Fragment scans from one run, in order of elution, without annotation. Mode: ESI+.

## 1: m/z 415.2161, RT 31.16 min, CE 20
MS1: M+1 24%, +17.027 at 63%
m/e: 119.085
Abundance: 1.00

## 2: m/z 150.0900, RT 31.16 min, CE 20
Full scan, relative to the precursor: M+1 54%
m/e: 150.091
Abundance: 1.00

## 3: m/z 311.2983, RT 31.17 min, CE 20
m/e: 91.055 149.021
Abundance: 1.00 0.39

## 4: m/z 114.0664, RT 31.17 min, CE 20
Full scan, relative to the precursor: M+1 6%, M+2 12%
m/e: 70.066 114.066
Abundance: 0.60 1.00

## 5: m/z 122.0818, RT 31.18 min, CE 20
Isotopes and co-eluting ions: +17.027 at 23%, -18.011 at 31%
m/e: 122.096
Abundance: 1.00

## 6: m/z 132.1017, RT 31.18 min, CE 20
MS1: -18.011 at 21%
m/e: 86.097
Abundance: 1.00

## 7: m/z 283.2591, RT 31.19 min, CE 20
m/e: 73.029
Abundance: 1.00

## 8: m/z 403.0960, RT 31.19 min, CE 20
m/e: 109.077 385.080 403.095
Abundance: 0.41 0.41 1.00

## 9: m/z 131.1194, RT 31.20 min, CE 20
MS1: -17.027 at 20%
m/e: 86.097
Abundance: 1.00

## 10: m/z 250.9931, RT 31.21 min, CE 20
m/e: 196.965 223.976 241.987
Abundance: 0.53 1.00 0.79

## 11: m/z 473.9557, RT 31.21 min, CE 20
m/e: 464.957 473.960
Abundance: 0.79 1.00

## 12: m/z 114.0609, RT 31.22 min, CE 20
m/e: 114.066
Abundance: 1.00

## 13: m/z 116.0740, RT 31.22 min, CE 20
m/e: 70.066 72.082
Abundance: 0.27 1.00

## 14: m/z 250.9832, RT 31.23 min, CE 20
m/e: 196.964 223.975 241.987
Abundance: 0.63 1.00 0.75

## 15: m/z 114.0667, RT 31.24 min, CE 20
m/e: 70.066 114.067
Abundance: 0.62 1.00

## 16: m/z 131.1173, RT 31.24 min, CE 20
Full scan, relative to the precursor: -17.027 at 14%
m/e: 86.097
Abundance: 1.00

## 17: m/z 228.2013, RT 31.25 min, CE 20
m/e: 81.071 83.086 95.086 109.102
Abundance: 0.52 0.50 1.00 0.65

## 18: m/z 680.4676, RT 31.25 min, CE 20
m/e: 607.395 663.455 664.460
Abundance: 0.23 1.00 0.56

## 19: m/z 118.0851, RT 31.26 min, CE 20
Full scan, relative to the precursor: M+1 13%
m/e: 72.082
Abundance: 1.00

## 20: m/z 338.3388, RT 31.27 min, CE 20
m/e: 90.056 338.343
Abundance: 1.00 0.95

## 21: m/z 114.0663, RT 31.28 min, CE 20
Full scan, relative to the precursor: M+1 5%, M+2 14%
m/e: 70.066 114.067
Abundance: 0.83 1.00

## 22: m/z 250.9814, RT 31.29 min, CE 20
m/e: 196.965 223.976 241.988
Abundance: 0.44 1.00 0.93

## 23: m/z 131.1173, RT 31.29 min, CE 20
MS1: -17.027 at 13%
m/e: 86.097 131.118
Abundance: 1.00 0.50

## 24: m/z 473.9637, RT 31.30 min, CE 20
m/e: 464.958 473.958
Abundance: 0.78 1.00

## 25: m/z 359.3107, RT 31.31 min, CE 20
m/e: 163.075
Abundance: 1.00

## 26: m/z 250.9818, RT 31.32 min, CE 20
m/e: 196.965 223.977 241.988
Abundance: 0.49 1.00 0.88

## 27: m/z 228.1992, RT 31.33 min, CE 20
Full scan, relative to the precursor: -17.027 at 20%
m/e: 81.071 83.086 95.087 109.102
Abundance: 0.44 0.35 1.00 0.54

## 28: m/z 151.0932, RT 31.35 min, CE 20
m/e: 150.090
Abundance: 1.00

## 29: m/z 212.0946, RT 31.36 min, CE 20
m/e: 212.094
Abundance: 1.00

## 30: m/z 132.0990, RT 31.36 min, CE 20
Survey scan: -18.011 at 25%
m/e: 86.097
Abundance: 1.00

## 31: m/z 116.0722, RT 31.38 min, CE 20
m/e: 70.066 72.081
Abundance: 0.46 1.00

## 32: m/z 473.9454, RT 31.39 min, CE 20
m/e: 464.958
Abundance: 1.00

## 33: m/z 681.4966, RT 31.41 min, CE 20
m/e: 607.395 663.458 664.459 665.464
Abundance: 0.20 1.00 0.57 0.16

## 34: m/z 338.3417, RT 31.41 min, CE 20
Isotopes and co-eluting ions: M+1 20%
m/e: 90.056 338.341
Abundance: 1.00 0.99

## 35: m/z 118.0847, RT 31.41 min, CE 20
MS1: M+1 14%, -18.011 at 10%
m/e: 72.081
Abundance: 1.00

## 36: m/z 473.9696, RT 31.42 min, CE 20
m/e: 473.962
Abundance: 1.00

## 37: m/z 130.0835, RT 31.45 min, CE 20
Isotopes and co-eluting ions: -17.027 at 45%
m/e: 86.097 89.072
Abundance: 1.00 0.26

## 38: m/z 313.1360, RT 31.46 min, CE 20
m/e: 91.055 311.200
Abundance: 1.00 0.31

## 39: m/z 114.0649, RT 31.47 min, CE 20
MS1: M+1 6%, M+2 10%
m/e: 70.066 114.065
Abundance: 0.68 1.00

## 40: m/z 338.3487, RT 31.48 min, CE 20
m/e: 90.056
Abundance: 1.00

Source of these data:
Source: Homo sapiens
MS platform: Bruker Impact II QqTOF
Run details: material: serum; method: HILIC; SeQuant ZIC-pHILIC Column; Bruker Impact II QqTOF; clinical group: compensated NAFLD-related cirrhosis; chromatography: HILIC; SeQuant ZIC-pHILIC Column
Study: Cirrhosis-related metabolomics study
